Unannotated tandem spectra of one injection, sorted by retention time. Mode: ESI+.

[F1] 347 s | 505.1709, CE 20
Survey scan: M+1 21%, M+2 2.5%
strong (>30%): 197.0641
medium (5-30%): 115.0729 133.0843 140.0445 182.0416 198.0653
weak (<5%): 69.0690 97.0613 97.0694 121.0275 278.1068 291.1050 328.0308

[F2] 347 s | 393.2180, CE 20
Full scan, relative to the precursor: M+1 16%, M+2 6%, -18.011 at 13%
strong (>30%): 121.0267 140.0438 197.0646
medium (5-30%): 45.0321 182.0411 196.0571 198.0676 216.1199 309.1773 339.1865 357.1976
weak (<5%): 42.0334 72.0802 112.0469 122.0309 164.1028 166.0215 176.0501 180.0979 210.1113 231.1679 310.1816 358.2015 375.2076

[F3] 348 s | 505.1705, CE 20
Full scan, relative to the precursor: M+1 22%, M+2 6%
strong (>30%): 197.0634
medium (5-30%): 115.0737 133.0835 140.0435 198.0666
weak (<5%): 69.0688 115.0365 121.0251 126.0481 151.0561 179.0546 182.0407 292.0425

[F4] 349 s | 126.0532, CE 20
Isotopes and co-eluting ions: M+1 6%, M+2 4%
strong (>30%): 41.0385 43.0167 43.0545 50.0134 53.0370 70.0642 83.0350

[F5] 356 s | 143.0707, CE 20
strong (>30%): 51.0219 63.0214 89.0365 115.0518 143.0692
medium (5-30%): 41.0376 50.0140 52.0261 53.0368 62.0147 64.0262 65.0369 74.0125 78.0459 90.0437 91.0527 103.0504 114.0435 116.0584 117.0550 117.0684 118.0634 128.0470 140.0450 141.0547
weak (<5%): 42.0337 77.0379 127.0540

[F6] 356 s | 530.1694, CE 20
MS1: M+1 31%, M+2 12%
strong (>30%): 146.0576 188.0679 205.0941
medium (5-30%): 118.0637 144.0789 147.0614 159.0897 189.0711 206.0962
weak (<5%): 132.0424 132.0793 170.0579

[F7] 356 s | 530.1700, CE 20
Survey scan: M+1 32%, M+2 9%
strong (>30%): 146.0580 188.0682 205.0943
medium (5-30%): 118.0634 144.0787 170.0572 189.0722
weak (<5%): 132.0789 147.0606 159.0900 206.0977

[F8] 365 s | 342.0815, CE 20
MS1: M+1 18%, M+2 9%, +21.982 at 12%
strong (>30%): 132.0426
medium (5-30%): 43.0172 88.0201 104.0487 134.0253 150.0527 165.0708
weak (<5%): 43.0250 55.0159 57.0675 84.0821 85.0275 86.0308 105.0509 110.0317 128.0677 133.0462 138.0206 151.0499 167.0559 168.0624 211.1148 219.1276 281.0071

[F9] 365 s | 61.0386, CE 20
strong (>30%): 42.4883 52.9830

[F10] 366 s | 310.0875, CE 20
strong (>30%): 134.0577
medium (5-30%): 44.0200 44.0485 45.0336 53.0372 55.0170 60.0807 69.0687 73.0274 79.0652 85.0275 101.0225 103.0383 103.0527 104.9989 106.0625 107.0463 117.0547 130.0613 135.0608 144.0450 150.0555 153.0688 158.0581 172.0745 175.0840 190.0569 229.0955

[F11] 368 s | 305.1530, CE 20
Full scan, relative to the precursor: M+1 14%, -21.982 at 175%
strong (>30%): 305.1526
weak (<5%): 43.0183 44.0485 45.0323 55.9345 60.0430 67.0546 69.0322 70.0294 70.0656 74.0049 85.0275 125.0920 128.0462 129.0530 150.0528 161.0958 163.0753 167.8115 168.0990 169.0859 171.0442 188.0861 206.1500 215.0698 260.1270 263.0968 288.1795

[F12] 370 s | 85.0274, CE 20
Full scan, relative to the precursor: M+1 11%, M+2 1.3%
strong (>30%): 44.0119 57.0336 85.0264
medium (5-30%): 40.3351 43.1981 46.7614 51.7648 56.7735 63.6893 63.8223 78.4484

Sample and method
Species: Homo sapiens
Acquired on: Bruker TIMS tof MS
Extract: FASP filtrate
Material: urine
Sample: chromatography: Reversed phase; Bruker Intensity Solo 1.8 C18-2 (2.1 × 100 mm 1.8 μm 90 Å); factor: Metabolite peak Area; sample source: Urine
Study: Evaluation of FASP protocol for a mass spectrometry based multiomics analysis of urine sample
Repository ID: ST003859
